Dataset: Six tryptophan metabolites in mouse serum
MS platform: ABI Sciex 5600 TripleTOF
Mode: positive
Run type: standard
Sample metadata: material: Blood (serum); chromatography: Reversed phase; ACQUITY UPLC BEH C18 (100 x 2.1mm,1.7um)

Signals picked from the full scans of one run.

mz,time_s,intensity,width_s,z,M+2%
151.0351,699,1.6e2,17,-,-
291.1178,699,1.4e2,12,-,-
489.3008,699,1.4e2,48,-,-
167.1064,699,1.3e2,21,-,-
281.1729,699,1.3e2,52,-,-
101.0595,699,1.3e2,12,-,-
195.1356,699,1.3e2,19,-,-
70.9911,699,1.2e2,38,-,-
277.1781,699,1.0e2,26,-,-
209.1532,699,1.0e2,14,-,-
547.3410,699,9.7e1,14,-,-
288.9212,699,9.4e1,26,-,-
351.2142,701,5.1e2,10,-,-
301.1610,701,4.6e2,12,-,-
343.1729,701,4.5e2,19,-,-
313.1420,701,3.5e2,36,-,-
359.2059,701,2.9e2,26,-,-
108.9601,701,2.1e2,10,-,-
569.3430,701,2.0e2,14,-,-
91.0132,701,1.8e2,50,-,-
103.9542,701,1.7e2,21,-,-
135.9258,701,1.5e2,36,-,-
62.0238,701,1.5e2,38,-,-
54.4975,701,1.4e2,31,-,-
129.0534,701,1.3e2,24,-,-
91.5045,701,1.0e2,17,-,-
111.0084,701,8.8e1,26,-,-
84.4968,701,7.1e1,33,-,-
341.0944,703,1.3e2,50,-,-
211.1692,708,3.9e2,24,-,-
268.1885,708,3.2e2,17,-,-
273.2536,708,2.9e2,14,-,-
437.2340,708,2.8e2,29,-,-
266.1510,708,2.7e2,17,-,-
239.1265,708,9.7e1,24,-,-
121.9668,708,9.5e1,14,-,-
356.2813,708,9.4e1,17,-,-
119.0862,708,6.0e1,14,-,-
371.0998,710,5.1e2,12,1,-
293.2084,710,4.2e2,24,-,-
208.9434,710,3.7e2,21,-,-
283.1752,710,3.0e2,21,-,-
239.1601,710,2.4e2,40,-,-
426.3084,710,2.4e2,14,-,-
325.1620,710,2.3e2,36,-,-
193.1583,710,2.3e2,40,-,-
412.2891,710,2.2e2,14,-,-
56.0497,710,1.9e2,12,-,-
351.1809,710,1.9e2,31,-,-
125.0922,710,1.8e2,26,-,-
209.9340,710,1.8e2,40,-,-
311.1829,710,1.8e2,26,-,-
120.9686,710,1.7e2,26,-,-
269.1362,710,1.6e2,83,-,-
475.2836,710,1.5e2,14,-,-
395.2623,710,1.4e2,19,-,-
83.9403,710,1.3e2,24,-,-
225.9119,710,1.3e2,40,-,-
274.1713,710,1.3e2,36,-,-
407.7549,710,1.2e2,14,-,-
178.1230,710,1.1e2,12,-,-
484.3485,710,9.4e1,19,-,-
183.0609,710,7.7e1,19,-,-
383.1819,713,6.5e2,12,1,-
848.5456,713,3.9e2,17,-,-
358.1982,713,3.2e2,26,-,-
223.1328,713,2.7e2,12,-,-
429.2432,713,2.6e2,14,-,-
388.2523,713,2.5e2,24,-,-
261.1103,713,2.5e2,43,-,-
213.1463,713,2.0e2,12,-,-
223.9888,713,2.0e2,12,-,-
295.2273,713,2.0e2,12,-,-
253.1411,713,1.9e2,26,-,-
308.2102,713,1.9e2,17,-,-
336.1277,713,1.4e2,17,-,-
79.9958,713,1.3e2,24,-,-
197.1545,713,1.2e2,19,-,-
410.2791,713,1.2e2,17,-,-
291.1944,713,1.1e2,24,-,-
134.0801,713,1.0e2,26,-,-
369.3519,718,1.5e2,31,-,-
279.1570,720,3.3e2,17,-,-
225.1486,720,2.6e2,12,-,-
271.0919,720,2.0e2,12,-,-
214.1798,720,1.0e2,19,-,-
185.1537,720,9.6e1,21,-,-
205.0854,720,8.2e1,19,-,-
317.1246,722,5.8e2,14,-,-
339.1795,722,5.5e2,7,-,-
401.2162,722,4.8e2,14,-,-
307.1515,722,3.8e2,12,-,-
338.2159,722,3.6e2,12,-,-
235.1670,722,3.3e2,12,-,-
339.1128,722,3.2e2,19,-,-
353.2300,722,2.6e2,21,-,-
365.1960,722,2.3e2,19,-,-
179.1064,722,2.1e2,38,-,-
255.1198,722,2.1e2,48,-,-
453.3041,722,2.0e2,19,-,-
